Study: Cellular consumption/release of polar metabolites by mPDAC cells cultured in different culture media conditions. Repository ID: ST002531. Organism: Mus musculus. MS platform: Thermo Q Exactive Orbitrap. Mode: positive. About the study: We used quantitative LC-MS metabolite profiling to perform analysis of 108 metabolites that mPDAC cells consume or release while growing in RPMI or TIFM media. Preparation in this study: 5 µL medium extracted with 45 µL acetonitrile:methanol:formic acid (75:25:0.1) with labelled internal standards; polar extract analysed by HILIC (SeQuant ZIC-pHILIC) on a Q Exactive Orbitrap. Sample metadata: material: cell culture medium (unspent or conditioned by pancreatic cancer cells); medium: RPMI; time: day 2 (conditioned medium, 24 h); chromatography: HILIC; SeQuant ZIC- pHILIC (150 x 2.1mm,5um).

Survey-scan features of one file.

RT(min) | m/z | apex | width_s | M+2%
12.80 | 198.190 | 5.2e5 | 21 | -
12.80 | 215.017 | 4.3e5 | 8 | -
12.80 | 256.043 | 4.7e4 | 10 | -
12.82 | 189.160 | 2.0e5 | 22 | -
12.82 | 236.056 | 8.8e4 | 8 | -
12.84 | 212.129 | 1.0e5 | 11 | -
12.84 | 294.207 | 6.1e4 | 31 | -
12.84 | 394.353 | 4.9e4 | 46 | -
12.84 | 318.301 | 4.5e4 | 8 | -
12.86 | 236.999 | 7.6e4 | 11 | -
12.86 | 228.233 | 4.8e4 | 62 | -
12.88 | 133.138 | 7.8e4 | 6 | -
12.88 | 139.051 | 7.8e4 | 22 | -
12.88 | 177.070 | 7.8e4 | 25 | -
12.88 | 240.171 | 7.2e4 | 39 | -
12.88 | 335.069 | 6.5e4 | 7 | -
12.88 | 239.150 | 6.3e4 | 18 | -
12.88 | 168.066 | 5.6e4 | 10 | -
12.88 | 180.102 | 5.5e4 | 98 | -
12.88 | 204.124 | 5.2e4 | 45 | -
12.88 | 131.091 | 4.8e4 | 12 | -
12.90 | 133.081 | 1.8e5 | 16 | -
12.90 | 262.145 | 1.0e5 | 120 | -
12.90 | 209.154 | 5.2e4 | 11 | -
12.90 | 155.118 | 4.9e4 | 20 | -
12.90 | 134.118 | 4.8e4 | 8 | -
12.90 | 523.468 | 4.7e4 | 7 | -
12.90 | 246.171 | 4.5e4 | 40 | -
12.92 | 313.177 | 1.9e5 | 134 | -
12.92 | 130.107 | 1.4e5 | 120 | -
12.92 | 172.097 | 9.9e4 | 74 | -
12.92 | 138.092 | 6.7e4 | 24 | -
12.92 | 253.047 | 6.5e4 | 11 | -
12.92 | 275.029 | 6.0e4 | 8 | -
12.92 | 419.317 | 6.0e4 | 11 | -
12.92 | 553.886 | 6.0e4 | 8 | -
12.92 | 253.098 | 5.2e4 | 16 | -
12.94 | 120.104 | 5.6e5 | 8 | -
12.94 | 135.104 | 1.3e5 | 23 | -
12.94 | 246.243 | 1.1e5 | 145 | -
12.94 | 200.129 | 7.2e4 | 62 | -
12.94 | 97.076 | 6.7e4 | 24 | -
12.94 | 136.062 | 6.7e4 | 40 | -
12.94 | 440.385 | 6.1e4 | 30 | -
12.94 | 257.223 | 5.6e4 | 35 | -
12.96 | 133.102 | 6.2e5 | 19 | -
12.96 | 133.091 | 4.1e5 | 17 | -
12.96 | 133.113 | 2.7e5 | 11 | -
12.96 | 159.549 | 1.1e5 | 7 | -
12.96 | 254.114 | 9.4e4 | 40 | -
12.96 | 242.159 | 9.3e4 | 25 | -
12.96 | 264.160 | 6.6e4 | 29 | -
12.96 | 424.002 | 6.4e4 | 16 | -
12.96 | 256.175 | 5.4e4 | 17 | -
12.96 | 201.113 | 5.3e4 | 35 | -
12.96 | 159.488 | 5.1e4 | 34 | -
12.96 | 174.128 | 4.8e4 | 34 | -
12.96 | 253.057 | 4.6e4 | 12 | -
12.98 | 203.184 | 3.4e5 | 174 | -
12.98 | 280.166 | 1.8e5 | 237 | -
12.98 | 234.186 | 1.0e5 | 42 | -
12.98 | 89.079 | 9.4e4 | 19 | -
12.98 | 865.317 | 6.9e4 | 20 | -
12.98 | 306.182 | 6.5e4 | 128 | -
12.98 | 662.499 | 6.2e4 | 14 | -
12.98 | 416.216 | 4.8e4 | 49 | -
12.98 | 278.249 | 4.5e4 | 28 | -
12.98 | 469.813 | 4.5e4 | 30 | -
13.00 | 155.079 | 3.2e5 | 17 | -
13.00 | 270.205 | 2.4e5 | 11 | -
13.00 | 193.134 | 2.4e5 | 272 | -
13.00 | 217.054 | 2.0e5 | 19 | -
13.00 | 74.079 | 1.9e5 | 18 | -
13.00 | 290.270 | 1.7e5 | 54 | -
13.00 | 638.207 | 8.8e4 | 11 | -
13.00 | 455.001 | 7.1e4 | 18 | -
13.00 | 163.076 | 5.8e4 | 22 | -
13.00 | 168.069 | 5.3e4 | 47 | -
13.00 | 360.180 | 4.8e4 | 20 | -
13.00 | 125.108 | 4.8e4 | 18 | -
13.00 | 165.625 | 4.6e4 | 16 | -
13.02 | 344.186 | 2.7e5 | 14 | -
13.02 | 331.134 | 1.4e5 | 16 | -
13.02 | 160.181 | 1.1e5 | 18 | -
13.02 | 638.190 | 9.9e4 | 23 | -
13.02 | 336.150 | 8.9e4 | 10 | -
13.02 | 275.039 | 8.8e4 | 17 | -
13.02 | 210.113 | 6.8e4 | 54 | -
13.02 | 344.228 | 6.5e4 | 20 | -
13.02 | 350.418 | 6.3e4 | 25 | -
13.02 | 159.605 | 5.7e4 | 23 | -
13.02 | 210.088 | 5.6e4 | 20 | -
13.02 | 245.196 | 5.4e4 | 16 | -
13.02 | 250.192 | 4.6e4 | 18 | -
13.02 | 154.123 | 4.4e4 | 35 | -
13.02 | 469.805 | 4.4e4 | 12 | -
13.04 | 133.090 | 1.9e5 | 19 | -
13.04 | 140.119 | 1.3e5 | 30 | -
13.04 | 138.110 | 1.3e5 | 7 | -
13.04 | 161.097 | 1.2e5 | 105 | -
13.04 | 226.181 | 1.2e5 | 63 | -
13.04 | 220.134 | 1.1e5 | 109 | -
13.04 | 297.021 | 7.8e4 | 22 | -
13.04 | 213.095 | 6.7e4 | 64 | -
13.04 | 586.862 | 5.3e4 | 14 | -
13.04 | 177.128 | 5.3e4 | 22 | -
13.04 | 680.480 | 5.2e4 | 20 | -
13.04 | 138.098 | 5.0e4 | 14 | -
13.04 | 294.446 | 4.8e4 | 31 | -
13.04 | 208.134 | 4.8e4 | 65 | -
13.04 | 92.482 | 4.5e4 | 20 | -
13.04 | 482.406 | 4.3e4 | 49 | -
13.06 | 138.119 | 1.3e5 | 20 | -
13.06 | 133.108 | 1.3e5 | 22 | -
13.06 | 159.545 | 9.8e4 | 25 | -
13.06 | 309.152 | 9.2e4 | 11 | -
13.06 | 116.066 | 8.0e4 | 11 | -
13.06 | 553.931 | 6.8e4 | 6 | -
13.06 | 144.102 | 6.7e4 | 23 | -
13.06 | 184.109 | 6.0e4 | 41 | -
13.06 | 178.065 | 5.6e4 | 13 | -
13.06 | 188.958 | 4.6e4 | 92 | -
13.06 | 116.084 | 4.4e4 | 16 | -
13.08 | 133.085 | 1.7e5 | 23 | -
13.08 | 182.078 | 1.2e5 | 11 | -
13.08 | 133.079 | 1.2e5 | 20 | -
13.08 | 212.106 | 1.1e5 | 31 | -
13.08 | 212.085 | 1.0e5 | 31 | -
13.08 | 318.301 | 8.4e4 | 13 | -
13.08 | 212.150 | 6.6e4 | 70 | -
13.08 | 753.789 | 6.0e4 | 35 | -
13.08 | 252.064 | 5.8e4 | 18 | -
13.08 | 278.212 | 5.6e4 | 43 | -
13.08 | 139.121 | 4.8e4 | 18 | -
13.08 | 193.035 | 4.6e4 | 11 | -
13.08 | 384.580 | 4.3e4 | 12 | -
13.08 | 142.123 | 4.3e4 | 155 | -
13.10 | 139.112 | 1.7e5 | 22 | -
13.10 | 180.045 | 1.1e5 | 134 | -
13.10 | 212.106 | 1.0e5 | 18 | -
13.10 | 159.542 | 8.4e4 | 6 | -
13.10 | 259.191 | 7.5e4 | 28 | -
13.10 | 116.076 | 7.4e4 | 7 | -
13.10 | 154.087 | 7.1e4 | 20 | -
13.10 | 283.026 | 6.7e4 | 20 | -
13.10 | 523.459 | 5.9e4 | 18 | -
13.10 | 335.095 | 5.7e4 | 6 | -
13.10 | 424.007 | 5.2e4 | 37 | -
13.10 | 314.180 | 5.0e4 | 25 | -
13.10 | 158.101 | 4.6e4 | 48 | -
13.12 | 199.145 | 9.6e4 | 179 | -
13.12 | 638.178 | 7.8e4 | 7 | -
13.12 | 246.207 | 7.6e4 | 31 | -
13.12 | 340.349 | 6.4e4 | 64 | -
13.12 | 168.066 | 5.4e4 | 22 | -
13.12 | 89.071 | 5.3e4 | 19 | -
13.12 | 133.065 | 4.9e4 | 30 | -
13.12 | 216.327 | 4.5e4 | 34 | -
13.12 | 119.082 | 4.5e4 | 12 | -
13.12 | 84.064 | 4.4e4 | 28 | -
13.14 | 138.110 | 1.4e5 | 11 | -
13.14 | 222.113 | 7.4e4 | 108 | -
13.14 | 438.380 | 5.6e4 | 36 | -
13.14 | 662.517 | 5.6e4 | 6 | -
13.14 | 166.087 | 5.6e4 | 24 | -
13.14 | 175.054 | 5.3e4 | 29 | -
13.14 | 217.119 | 5.1e4 | 16 | -
13.14 | 138.130 | 5.0e4 | 8 | -
13.14 | 236.114 | 4.6e4 | 22 | -
13.14 | 254.176 | 4.5e4 | 20 | -
13.16 | 133.113 | 2.8e5 | 13 | -
13.16 | 211.075 | 1.2e5 | 31 | -
13.16 | 220.926 | 8.3e4 | 53 | -
13.16 | 297.218 | 7.5e4 | 13 | -
13.16 | 221.017 | 4.9e4 | 45 | -
13.16 | 218.212 | 4.6e4 | 22 | -
13.16 | 349.032 | 4.6e4 | 14 | -
13.16 | 231.124 | 4.4e4 | 12 | -
13.18 | 189.135 | 2.4e5 | 18 | -
13.18 | 298.220 | 1.8e5 | 23 | -
13.18 | 310.311 | 1.3e5 | 191 | -
13.18 | 190.050 | 6.3e4 | 34 | -
13.18 | 258.182 | 5.6e4 | 17 | -
13.18 | 131.082 | 5.2e4 | 67 | -
13.20 | 133.120 | 1.0e5 | 6 | -
13.20 | 460.132 | 4.9e4 | 7 | -
13.20 | 662.506 | 4.6e4 | 7 | -
13.20 | 324.180 | 4.4e4 | 8 | -
13.22 | 250.192 | 5.9e4 | 27 | -
13.24 | 438.150 | 1.7e5 | 12 | -
13.24 | 186.113 | 5.0e4 | 28 | -
13.24 | 149.060 | 4.8e4 | 41 | -
13.26 | 212.105 | 9.1e4 | 41 | -
13.26 | 300.202 | 5.6e4 | 10 | -
13.26 | 482.167 | 4.8e4 | 12 | -
13.26 | 422.870 | 4.5e4 | 22 | -
13.30 | 164.113 | 7.7e4 | 19 | -
13.34 | 161.129 | 9.3e4 | 19 | -
13.38 | 196.159 | 2.2e5 | 21 | -
13.40 | 168.152 | 1.3e5 | 18 | -
13.42 | 320.214 | 1.6e5 | 42 | -
13.44 | 322.911 | 8.6e4 | 54 | -
13.44 | 104.067 | 5.8e4 | 19 | -
13.44 | 148.080 | 5.4e4 | 62 | -
13.54 | 264.175 | 4.6e4 | 15 | -
13.56 | 319.162 | 2.6e5 | 27 | -
13.58 | 360.324 | 4.8e4 | 65 | -
13.60 | 159.547 | 5.0e4 | 18 | -
13.62 | 128.954 | 5.1e5 | 92 | -
13.62 | 138.059 | 4.7e4 | 17 | -
13.64 | 203.956 | 4.5e4 | 42 | -
13.66 | 120.066 | 5.0e4 | 73 | -
13.71 | 159.544 | 5.4e4 | 33 | -
13.73 | 74.097 | 3.5e5 | 153 | -
13.73 | 302.148 | 9.8e4 | 41 | -
13.73 | 405.200 | 5.1e4 | 35 | -
13.79 | 261.122 | 4.4e5 | 50 | -
13.91 | 316.189 | 9.1e4 | 47 | -
13.91 | 90.055 | 6.2e4 | 57 | -
13.91 | 104.075 | 5.5e4 | 12 | -
13.97 | 212.087 | 8.4e4 | 23 | -
13.99 | 213.094 | 6.3e4 | 42 | -
13.99 | 363.047 | 6.0e4 | 23 | -
14.01 | 147.123 | 8.2e4 | 14 | -
14.01 | 79.990 | 4.8e4 | 69 | -
14.01 | 153.127 | 4.5e4 | 7 | -
14.03 | 84.081 | 4.8e5 | 8 | -
14.03 | 212.106 | 9.4e4 | 39 | -
14.03 | 225.091 | 5.9e4 | 17 | -
14.05 | 234.078 | 5.8e5 | 25 | 7
14.05 | 148.110 | 2.7e5 | 18 | -
14.05 | 169.095 | 2.3e5 | 16 | -
14.05 | 212.085 | 1.1e5 | 39 | -
14.05 | 364.221 | 1.0e5 | 12 | -
14.05 | 638.181 | 6.6e4 | 8 | -
14.05 | 553.940 | 5.5e4 | 7 | -
14.05 | 315.159 | 5.0e4 | 25 | -
14.05 | 216.067 | 4.8e4 | 14 | -
14.05 | 164.137 | 4.4e4 | 97 | -
14.07 | 358.201 | 5.4e5 | 13 | -
14.07 | 191.077 | 4.3e5 | 19 | -
14.07 | 152.130 | 2.9e5 | 19 | -
14.07 | 143.040 | 1.2e5 | 98 | -
14.07 | 135.123 | 6.5e4 | 19 | -
14.07 | 135.103 | 5.9e4 | 17 | -
14.07 | 865.311 | 5.0e4 | 16 | -
14.07 | 297.042 | 5.0e4 | 25 | -
14.07 | 122.082 | 4.9e4 | 31 | -
14.09 | 84.081 | 4.4e5 | 11 | -
14.09 | 147.124 | 7.4e4 | 11 | -
14.09 | 359.165 | 6.8e4 | 8 | -
14.09 | 147.101 | 6.6e4 | 11 | -
14.09 | 154.130 | 6.5e4 | 18 | -
14.09 | 469.016 | 5.9e4 | 18 | -
14.09 | 100.076 | 5.1e4 | 34 | -
14.09 | 289.054 | 4.7e4 | 19 | -
14.09 | 167.716 | 4.3e4 | 16 | -
14.11 | 231.070 | 1.8e5 | 18 | -
14.11 | 130.082 | 1.2e5 | 11 | -
14.11 | 197.097 | 7.2e4 | 22 | -
14.11 | 250.052 | 6.7e4 | 17 | -
14.11 | 638.197 | 6.3e4 | 10 | -
14.11 | 89.098 | 4.7e4 | 21 | -
14.13 | 147.129 | 6.6e4 | 22 | -
14.13 | 92.071 | 5.2e4 | 41 | -
14.13 | 218.212 | 4.4e4 | 10 | -
14.15 | 147.107 | 2.9e5 | 18 | -
14.15 | 147.121 | 1.4e5 | 23 | -
14.15 | 147.095 | 8.9e4 | 10 | -
14.15 | 193.095 | 5.9e4 | 61 | -
14.15 | 153.127 | 5.8e4 | 7 | -
14.15 | 130.107 | 5.7e4 | 13 | -
14.15 | 159.549 | 5.5e4 | 7 | -
14.15 | 191.103 | 4.7e4 | 18 | -
14.17 | 246.207 | 4.8e4 | 8 | -
14.17 | 154.123 | 4.6e4 | 14 | -
14.21 | 266.135 | 1.1e5 | 29 | -
14.21 | 130.093 | 7.4e4 | 13 | -
14.21 | 335.158 | 7.3e4 | 61 | -
14.21 | 378.902 | 4.4e4 | 33 | -
14.29 | 418.894 | 7.6e4 | 19 | -
14.29 | 144.066 | 5.7e4 | 12 | -
14.31 | 297.961 | 6.3e4 | 12 | -
14.33 | 159.605 | 5.8e4 | 8 | -
14.35 | 400.888 | 1.7e5 | 85 | -
14.35 | 234.918 | 7.0e4 | 24 | -
14.35 | 188.493 | 4.9e4 | 5 | -
14.35 | 399.892 | 4.5e4 | 14 | -
14.37 | 330.203 | 5.7e4 | 7 | -
14.39 | 70.065 | 3.9e5 | 7 | -
14.39 | 424.109 | 1.8e5 | 10 | -
14.39 | 174.150 | 9.5e4 | 8 | -
14.39 | 144.928 | 8.8e4 | 23 | -
14.39 | 553.947 | 7.9e4 | 6 | -
14.41 | 662.512 | 1.4e5 | 8 | -
14.41 | 130.107 | 6.9e4 | 11 | -
14.43 | 159.548 | 2.4e5 | 7 | -
14.45 | 351.938 | 1.3e5 | 20 | -
14.45 | 384.323 | 9.7e4 | 24 | -
14.45 | 74.217 | 5.8e4 | 8 | -
14.51 | 175.105 | 6.5e5 | 31 | -
14.51 | 181.162 | 1.9e5 | 8 | -
14.51 | 159.493 | 1.8e5 | 11 | -
14.51 | 98.952 | 9.6e4 | 13 | -
14.51 | 74.078 | 9.5e4 | 12 | -
14.53 | 181.116 | 2.8e5 | 11 | -
14.53 | 424.004 | 1.8e5 | 11 | -
14.53 | 197.556 | 1.5e5 | 12 | -
14.53 | 130.864 | 1.5e5 | 11 | -
14.53 | 94.785 | 1.4e5 | 7 | -
14.53 | 463.950 | 1.2e5 | 10 | -
14.53 | 115.984 | 1.2e5 | 15 | -
14.55 | 73.064 | 2.4e5 | 7 | -
14.55 | 392.228 | 2.2e5 | 18 | -
14.55 | 384.585 | 1.7e5 | 29 | -
14.55 | 310.238 | 1.5e5 | 8 | -
14.55 | 115.955 | 1.4e5 | 10 | -
14.55 | 97.533 | 1.4e5 | 21 | -
14.55 | 72.399 | 1.2e5 | 8 | -
14.55 | 96.145 | 9.9e4 | 14 | -
14.55 | 91.724 | 8.1e4 | 12 | -
14.57 | 157.108 | 3.6e5 | 4 | -
14.57 | 181.165 | 3.3e5 | 13 | -
14.57 | 662.499 | 2.9e5 | 13 | -
14.57 | 129.066 | 2.8e5 | 12 | -
14.57 | 335.079 | 2.1e5 | 5 | -
14.57 | 92.482 | 1.8e5 | 29 | -
14.57 | 301.950 | 1.6e5 | 31 | -
14.57 | 166.971 | 1.4e5 | 12 | -
14.57 | 106.000 | 1.3e5 | 12 | -
14.57 | 86.420 | 1.2e5 | 27 | -
14.57 | 90.042 | 1.2e5 | 13 | -
14.57 | 109.254 | 1.0e5 | 12 | -
14.57 | 138.449 | 9.5e4 | 19 | -
14.59 | 181.146 | 6.3e5 | 27 | -
14.59 | 74.079 | 3.5e5 | 14 | -
14.59 | 638.213 | 3.4e5 | 20 | -
14.59 | 179.133 | 2.9e5 | 26 | -
14.59 | 523.462 | 2.2e5 | 23 | -
14.59 | 350.417 | 2.0e5 | 29 | -
14.59 | 224.304 | 1.8e5 | 7 | -
14.59 | 264.962 | 1.8e5 | 18 | -
14.59 | 138.044 | 1.7e5 | 8 | -
14.59 | 128.709 | 1.7e5 | 12 | -
14.59 | 131.130 | 1.6e5 | 29 | -
14.59 | 74.223 | 1.5e5 | 10 | -
14.59 | 85.208 | 1.5e5 | 15 | -
14.59 | 104.427 | 1.4e5 | 11 | -
14.59 | 341.028 | 1.4e5 | 14 | -
14.59 | 88.810 | 1.2e5 | 19 | -
14.61 | 135.115 | 5.9e5 | 42 | -
14.61 | 116.071 | 5.0e5 | 19 | -
14.61 | 523.466 | 2.9e5 | 14 | -
14.61 | 188.477 | 1.8e5 | 8 | -
14.61 | 245.197 | 1.5e5 | 17 | -
14.61 | 125.920 | 1.5e5 | 13 | -
14.61 | 232.649 | 1.5e5 | 30 | -
14.61 | 798.827 | 1.4e5 | 10 | -
14.61 | 89.217 | 1.2e5 | 12 | -
14.61 | 70.637 | 9.6e4 | 12 | -
14.63 | 164.113 | 6.5e5 | 36 | -
14.63 | 638.202 | 4.0e5 | 24 | -
14.63 | 182.146 | 3.1e5 | 30 | -
14.63 | 865.303 | 3.0e5 | 12 | -
14.63 | 159.608 | 2.8e5 | 8 | -
14.63 | 159.491 | 2.8e5 | 26 | -
14.63 | 159.553 | 2.6e5 | 10 | -
14.63 | 753.788 | 2.5e5 | 12 | -
14.63 | 256.781 | 1.9e5 | 13 | -
14.63 | 169.395 | 1.9e5 | 27 | -
14.63 | 216.327 | 1.9e5 | 26 | -
14.63 | 168.776 | 1.9e5 | 15 | -
14.63 | 506.437 | 1.8e5 | 17 | -
14.63 | 205.905 | 1.8e5 | 19 | -
14.63 | 259.076 | 1.8e5 | 24 | -
14.63 | 136.105 | 1.6e5 | 29 | -
14.63 | 119.963 | 1.6e5 | 13 | -
14.63 | 133.820 | 1.6e5 | 10 | -
14.63 | 340.812 | 1.5e5 | 8 | -
14.63 | 158.611 | 1.5e5 | 30 | -
14.63 | 99.431 | 1.4e5 | 30 | -
14.63 | 146.713 | 1.4e5 | 27 | -
14.63 | 117.451 | 1.3e5 | 27 | -
14.63 | 115.018 | 1.3e5 | 10 | -
14.63 | 81.562 | 1.3e5 | 13 | -
14.63 | 113.827 | 1.3e5 | 18 | -
14.63 | 113.241 | 1.3e5 | 21 | -
14.63 | 86.616 | 1.1e5 | 12 | -
14.63 | 82.647 | 1.0e5 | 27 | -
14.63 | 85.215 | 8.9e4 | 17 | -
14.65 | 355.251 | 6.1e5 | 14 | -
14.65 | 371.213 | 5.6e5 | 13 | -
14.65 | 159.550 | 5.3e5 | 19 | -
14.65 | 662.512 | 3.0e5 | 15 | -
14.65 | 668.158 | 2.7e5 | 8 | -
14.65 | 400.245 | 2.6e5 | 10 | -
14.65 | 424.008 | 2.4e5 | 15 | -
14.65 | 121.088 | 2.4e5 | 24 | -
14.65 | 192.272 | 2.1e5 | 18 | -
14.65 | 250.890 | 2.0e5 | 30 | -
